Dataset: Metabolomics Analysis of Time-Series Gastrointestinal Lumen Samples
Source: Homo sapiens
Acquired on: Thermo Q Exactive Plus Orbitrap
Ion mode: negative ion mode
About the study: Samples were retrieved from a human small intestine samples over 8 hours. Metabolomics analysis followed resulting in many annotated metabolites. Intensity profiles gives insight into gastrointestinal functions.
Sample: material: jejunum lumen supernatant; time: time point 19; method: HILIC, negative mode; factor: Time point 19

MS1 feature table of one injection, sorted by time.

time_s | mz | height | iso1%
82 | 159.101 | 1.6e5 | -
82 | 81.295 | 1.5e5 | -
82 | 651.373 | 8.3e4 | 40
82 | 81.297 | 8.2e4 | -
82 | 115.013 | 5.9e4 | -
82 | 171.065 | 1.2e5 | -
82 | 229.143 | 1.4e5 | 17
82 | 225.011 | 1.1e5 | -
82 | 226.977 | 8.8e4 | -
82 | 256.191 | 8.2e4 | -
83 | 61.987 | 2.7e5 | -
83 | 77.791 | 2.5e5 | -
83 | 623.342 | 2.4e5 | 38
83 | 183.011 | 2.1e5 | 9
83 | 299.918 | 1.6e5 | -
83 | 77.793 | 1.3e5 | -
83 | 134.893 | 1.8e5 | -
83 | 188.001 | 1.2e5 | -
83 | 379.154 | 1.2e5 | 17
83 | 283.109 | 1.2e5 | 19
83 | 367.157 | 5.6e5 | 21
83 | 227.091 | 1.3e5 | 14
83 | 609.327 | 1.0e5 | 47
83 | 132.866 | 4.5e5 | -
83 | 212.001 | 4.0e5 | 8
83 | 273.043 | 3.5e5 | 12
83 | 101.932 | 2.6e5 | -
83 | 150.054 | 8.9e4 | -
84 | 74.288 | 1.3e5 | -
84 | 98.937 | 1.1e5 | -
84 | 595.311 | 1.0e5 | -
84 | 365.139 | 1.0e5 | -
84 | 133.990 | 7.6e4 | -
84 | 74.289 | 6.9e4 | -
84 | 160.038 | 1.4e5 | -
84 | 323.167 | 1.3e5 | 21
84 | 355.110 | 8.4e4 | -
85 | 283.136 | 2.7e5 | 15
85 | 227.996 | 1.1e5 | -
85 | 60.543 | 1.0e5 | -
85 | 163.038 | 6.5e4 | -
85 | 60.544 | 5.8e4 | -
85 | 144.922 | 5.5e5 | -
85 | 275.999 | 3.3e5 | 10
85 | 101.932 | 2.5e5 | 7
85 | 300.134 | 1.5e5 | -
85 | 310.163 | 1.4e5 | -
85 | 96.958 | 1.1e5 | -
86 | 89.023 | 3.7e5 | -
86 | 309.152 | 1.8e5 | -
86 | 369.173 | 8.6e4 | -
86 | 368.079 | 7.7e4 | 12
86 | 236.095 | 9.7e4 | -
86 | 112.984 | 5.3e5 | -
86 | 269.121 | 7.0e4 | 15
86 | 373.131 | 6.0e4 | -
87 | 92.926 | 2.7e5 | -
87 | 94.923 | 1.8e5 | -
87 | 102.955 | 7.9e4 | -
87 | 116.927 | 3.4e5 | -
87 | 137.023 | 1.7e5 | 10
87 | 131.070 | 1.6e5 | 6
87 | 157.049 | 1.2e5 | -
87 | 168.029 | 6.4e4 | -
87 | 188.985 | 6.3e4 | -
88 | 100.959 | 4.0e5 | -
88 | 119.945 | 8.4e4 | -
88 | 92.926 | 2.5e5 | -
88 | 264.136 | 1.6e5 | 10
88 | 295.136 | 1.1e5 | 16
88 | 152.034 | 7.8e4 | -
88 | 196.024 | 6.7e4 | -
88 | 223.094 | 6.0e4 | -
88 | 131.070 | 1.7e5 | 6
88 | 192.980 | 1.4e5 | -
88 | 113.925 | 5.9e4 | -
88 | 196.009 | 1.6e5 | -
88 | 259.009 | 1.6e5 | 22
88 | 307.157 | 7.0e4 | 15
89 | 84.007 | 1.8e5 | -
89 | 309.043 | 6.1e4 | -
89 | 209.078 | 1.9e5 | -
89 | 287.970 | 1.8e5 | -
89 | 289.967 | 5.8e4 | -
89 | 483.013 | 3.0e5 | -
89 | 125.095 | 2.1e5 | -
89 | 121.028 | 1.8e5 | -
89 | 519.084 | 9.8e4 | -
89 | 223.073 | 6.9e4 | -
90 | 309.968 | 2.0e5 | -
90 | 153.867 | 1.4e5 | -
90 | 79.956 | 1.2e5 | -
90 | 297.999 | 1.1e5 | -
90 | 155.864 | 8.7e4 | -
90 | 107.036 | 6.9e4 | -
90 | 181.990 | 6.9e4 | -
90 | 179.881 | 6.7e4 | -
90 | 138.054 | 3.1e5 | -
90 | 115.075 | 2.3e5 | -
90 | 251.011 | 2.2e5 | -
